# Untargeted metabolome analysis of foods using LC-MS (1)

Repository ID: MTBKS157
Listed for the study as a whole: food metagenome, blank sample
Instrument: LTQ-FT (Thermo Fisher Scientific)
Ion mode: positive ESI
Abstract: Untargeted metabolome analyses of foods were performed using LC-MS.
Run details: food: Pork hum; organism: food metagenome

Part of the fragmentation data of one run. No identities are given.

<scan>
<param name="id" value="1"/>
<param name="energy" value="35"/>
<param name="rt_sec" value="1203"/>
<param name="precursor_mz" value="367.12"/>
<m_z>204.98 348.25 349.34</m_z>
<I>100 2 2</I>
</scan>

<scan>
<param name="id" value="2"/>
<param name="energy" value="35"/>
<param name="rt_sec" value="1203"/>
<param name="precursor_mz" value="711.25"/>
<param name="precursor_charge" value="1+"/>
<m_z>367.22 549.75 648.82 661.67 693.34 702.24</m_z>
<I>100 2 3 2 4 5</I>
</scan>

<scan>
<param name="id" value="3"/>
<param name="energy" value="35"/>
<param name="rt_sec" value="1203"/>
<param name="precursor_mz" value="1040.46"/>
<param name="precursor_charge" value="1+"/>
<m_z>465.32 559.42 576.32 704.54 722.59 815.14 833.01 851.54 926.39 987.81 1005.10 1005.72 1022.59 1023.48</m_z>
<I>6 5 4 4 16 5 8 15 4 5 6 11 7 100</I>
</scan>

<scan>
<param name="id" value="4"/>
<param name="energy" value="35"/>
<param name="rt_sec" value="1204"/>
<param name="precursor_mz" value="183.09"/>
<m_z>128.93 141.83 146.85 164.99</m_z>
<I>8 3 49 100</I>
</scan>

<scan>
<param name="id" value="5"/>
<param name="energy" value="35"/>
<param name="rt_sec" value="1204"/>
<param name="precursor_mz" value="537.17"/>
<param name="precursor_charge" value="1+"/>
<m_z>178.82 268.90 302.18 307.48 348.90 397.15 405.07 437.97 501.42 519.65</m_z>
<I>9 100 4 5 4 6 6 6 5 13</I>
</scan>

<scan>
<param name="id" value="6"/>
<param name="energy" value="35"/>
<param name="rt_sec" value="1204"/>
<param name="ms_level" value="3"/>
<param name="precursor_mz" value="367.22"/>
<m_z>144.06 204.99</m_z>
<I>40 100</I>
</scan>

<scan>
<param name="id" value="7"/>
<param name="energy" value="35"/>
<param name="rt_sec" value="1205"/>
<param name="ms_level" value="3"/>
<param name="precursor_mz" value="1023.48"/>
<m_z>669.51 739.19 762.49 774.61 779.84 797.53 815.46 851.45 858.37 876.53 930.67 987.51 1005.44 1006.72</m_z>
<I>31 34 29 23 36 66 22 100 39 48 25 42 69 41</I>
</scan>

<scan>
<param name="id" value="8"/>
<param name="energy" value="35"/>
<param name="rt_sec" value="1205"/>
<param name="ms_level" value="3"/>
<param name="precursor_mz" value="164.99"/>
<m_z>86.95 110.92 129.01 146.90</m_z>
<I>3 5 21 100</I>
</scan>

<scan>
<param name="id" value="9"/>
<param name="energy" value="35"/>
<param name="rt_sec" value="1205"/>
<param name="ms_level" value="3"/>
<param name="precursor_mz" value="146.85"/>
<m_z>68.92 70.91 81.01 102.92 110.77 128.20 129.02</m_z>
<I>100 5 4 3 20 7 43</I>
</scan>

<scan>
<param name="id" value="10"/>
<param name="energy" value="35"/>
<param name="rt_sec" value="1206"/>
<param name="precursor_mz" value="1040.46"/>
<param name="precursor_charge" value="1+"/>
<m_z>541.46 559.36 593.44 625.57 687.53 704.52 722.45 833.51 851.37 908.40 926.32 1005.42 1022.56 1023.59</m_z>
<I>5 4 4 3 4 9 14 5 23 5 4 11 16 100</I>
</scan>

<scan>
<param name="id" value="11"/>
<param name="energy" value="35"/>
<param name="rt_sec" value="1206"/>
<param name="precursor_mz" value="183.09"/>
<m_z>128.87 141.93 146.85 164.91</m_z>
<I>12 3 50 100</I>
</scan>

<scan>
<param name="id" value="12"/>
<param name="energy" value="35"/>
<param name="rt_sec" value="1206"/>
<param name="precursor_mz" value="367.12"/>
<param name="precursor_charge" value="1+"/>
<m_z>205.10 317.74 318.45 348.29 349.27</m_z>
<I>100 4 2 4 3</I>
</scan>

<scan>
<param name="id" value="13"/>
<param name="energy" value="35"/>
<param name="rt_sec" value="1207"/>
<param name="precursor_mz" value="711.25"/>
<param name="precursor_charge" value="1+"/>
<m_z>367.30 463.77 503.82 535.93 566.16 592.70 613.20 678.19 692.10</m_z>
<I>100 5 3 5 39 9 9 66 7</I>
</scan>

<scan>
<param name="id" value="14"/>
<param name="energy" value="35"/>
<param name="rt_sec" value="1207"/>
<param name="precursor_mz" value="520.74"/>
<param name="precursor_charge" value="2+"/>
<m_z>190.07 337.16 416.84 426.34 448.20 465.21 503.04 511.82 576.38 593.35 704.44 722.34 851.45 908.45</m_z>
<I>13 20 14 14 15 31 37 38 46 20 31 34 100 35</I>
</scan>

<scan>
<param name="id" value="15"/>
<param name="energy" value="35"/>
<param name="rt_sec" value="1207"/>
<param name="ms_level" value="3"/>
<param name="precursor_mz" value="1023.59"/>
<m_z>559.42 669.39 687.41 704.55 722.44 761.36 780.43 797.35 815.05 851.56 858.52 876.56 1005.37 1006.32</m_z>
<I>23 23 31 35 29 16 29 19 32 29 19 17 100 20</I>
</scan>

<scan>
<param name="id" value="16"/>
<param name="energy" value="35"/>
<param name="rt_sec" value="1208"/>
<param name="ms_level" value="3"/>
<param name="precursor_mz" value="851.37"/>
<m_z>274.07 337.50 387.09 590.73 608.11 643.71 686.29 704.53 722.35 788.52 815.49 823.62 833.46 834.30</m_z>
<I>10 14 12 13 11 15 16 100 24 21 24 17 64 14</I>
</scan>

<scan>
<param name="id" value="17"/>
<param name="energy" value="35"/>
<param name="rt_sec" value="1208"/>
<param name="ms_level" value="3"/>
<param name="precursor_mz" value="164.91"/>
<m_z>106.76 110.98 128.84 146.94</m_z>
<I>2 2 28 100</I>
</scan>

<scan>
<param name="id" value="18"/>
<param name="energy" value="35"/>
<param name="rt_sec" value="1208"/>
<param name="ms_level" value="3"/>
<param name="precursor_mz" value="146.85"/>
<m_z>69.00 111.02 128.97</m_z>
<I>100 16 29</I>
</scan>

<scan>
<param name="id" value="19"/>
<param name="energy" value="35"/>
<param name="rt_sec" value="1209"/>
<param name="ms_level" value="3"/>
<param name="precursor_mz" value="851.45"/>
<m_z>465.28 479.30 480.19 496.56 576.34 590.24 625.36 626.25 704.45 815.68 816.54 823.59 833.44 834.54</m_z>
<I>29 10 13 6 8 10 24 6 91 37 19 32 100 10</I>
</scan>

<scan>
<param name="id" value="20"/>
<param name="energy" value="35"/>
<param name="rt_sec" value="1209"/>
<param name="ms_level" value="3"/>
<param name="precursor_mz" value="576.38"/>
<m_z>195.07 240.00 261.29 369.15 426.37 430.67 462.30 466.09 505.32 541.10 541.91 542.59 558.21 559.28</m_z>
<I>8 6 5 10 27 12 23 8 8 8 9 14 14 100</I>
</scan>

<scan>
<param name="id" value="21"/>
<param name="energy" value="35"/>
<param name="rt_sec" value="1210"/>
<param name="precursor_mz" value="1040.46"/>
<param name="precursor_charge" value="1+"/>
<m_z>465.25 576.35 593.38 687.46 704.39 722.50 815.17 833.48 851.43 890.45 908.39 1005.51 1022.64 1023.53</m_z>
<I>4 3 3 3 8 15 6 5 17 3 6 7 16 100</I>
</scan>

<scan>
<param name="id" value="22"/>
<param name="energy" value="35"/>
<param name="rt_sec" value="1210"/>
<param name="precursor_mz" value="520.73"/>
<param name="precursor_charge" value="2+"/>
<m_z>337.17 407.98 416.86 426.25 465.16 503.49 511.85 558.40 576.37 593.42 704.48 722.46 851.47 908.53</m_z>
<I>22 26 29 15 44 35 67 17 43 21 31 46 100 47</I>
</scan>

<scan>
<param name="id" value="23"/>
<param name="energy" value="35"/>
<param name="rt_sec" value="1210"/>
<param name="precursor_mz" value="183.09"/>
<m_z>128.90 141.99 146.90 164.92</m_z>
<I>10 3 44 100</I>
</scan>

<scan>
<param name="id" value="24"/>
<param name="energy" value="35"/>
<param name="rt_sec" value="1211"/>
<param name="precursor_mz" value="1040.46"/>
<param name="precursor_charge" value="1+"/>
<m_z>465.13 626.43 688.48 705.57 722.53 723.46 798.46 815.50 852.55 909.59 927.30 1006.23 1023.64 1024.64</m_z>
<I>4 6 6 12 10 11 5 7 9 8 4 8 46 100</I>
</scan>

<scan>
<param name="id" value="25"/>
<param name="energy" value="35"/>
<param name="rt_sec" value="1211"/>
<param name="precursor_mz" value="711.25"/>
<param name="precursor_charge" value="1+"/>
<m_z>367.16 442.88 540.80 596.56 621.19 693.49</m_z>
<I>100 5 5 9 2 14</I>
</scan>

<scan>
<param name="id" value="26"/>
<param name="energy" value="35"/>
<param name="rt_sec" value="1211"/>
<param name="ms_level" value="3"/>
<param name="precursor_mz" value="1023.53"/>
<m_z>482.27 670.24 704.32 780.48 798.62 802.62 809.54 833.39 851.71 856.69 943.81 987.83 995.49 1005.46</m_z>
<I>34 66 42 37 45 100 43 35 33 83 43 31 38 37</I>
</scan>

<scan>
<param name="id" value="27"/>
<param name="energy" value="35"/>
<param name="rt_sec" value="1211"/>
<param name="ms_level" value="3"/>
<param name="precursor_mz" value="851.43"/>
<m_z>336.97 437.02 478.53 479.78 496.27 593.36 595.57 625.53 643.46 686.20 704.61 722.05 823.40 833.56</m_z>
<I>12 12 15 13 13 34 17 67 33 26 33 13 13 100</I>
</scan>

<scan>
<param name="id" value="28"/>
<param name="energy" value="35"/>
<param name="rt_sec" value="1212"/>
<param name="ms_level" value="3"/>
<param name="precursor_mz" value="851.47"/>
<m_z>238.89 257.19 354.23 465.29 482.48 497.19 597.50 608.19 625.36 704.46 815.51 816.20 823.52 833.58</m_z>
<I>10 10 11 21 12 11 9 19 18 65 15 22 20 100</I>
</scan>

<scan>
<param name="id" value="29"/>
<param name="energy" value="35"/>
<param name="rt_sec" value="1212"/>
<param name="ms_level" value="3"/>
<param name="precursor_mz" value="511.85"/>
<m_z>171.98 284.04 301.12 337.30 390.43 399.27 399.90 425.71 429.97 445.97 455.06 465.39 502.88 503.95</m_z>
<I>6 4 13 18 10 21 6 36 28 30 12 18 100 12</I>
</scan>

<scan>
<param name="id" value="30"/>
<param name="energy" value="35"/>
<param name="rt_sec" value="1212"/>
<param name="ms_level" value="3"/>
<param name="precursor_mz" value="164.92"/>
<m_z>128.93 146.96</m_z>
<I>33 100</I>
</scan>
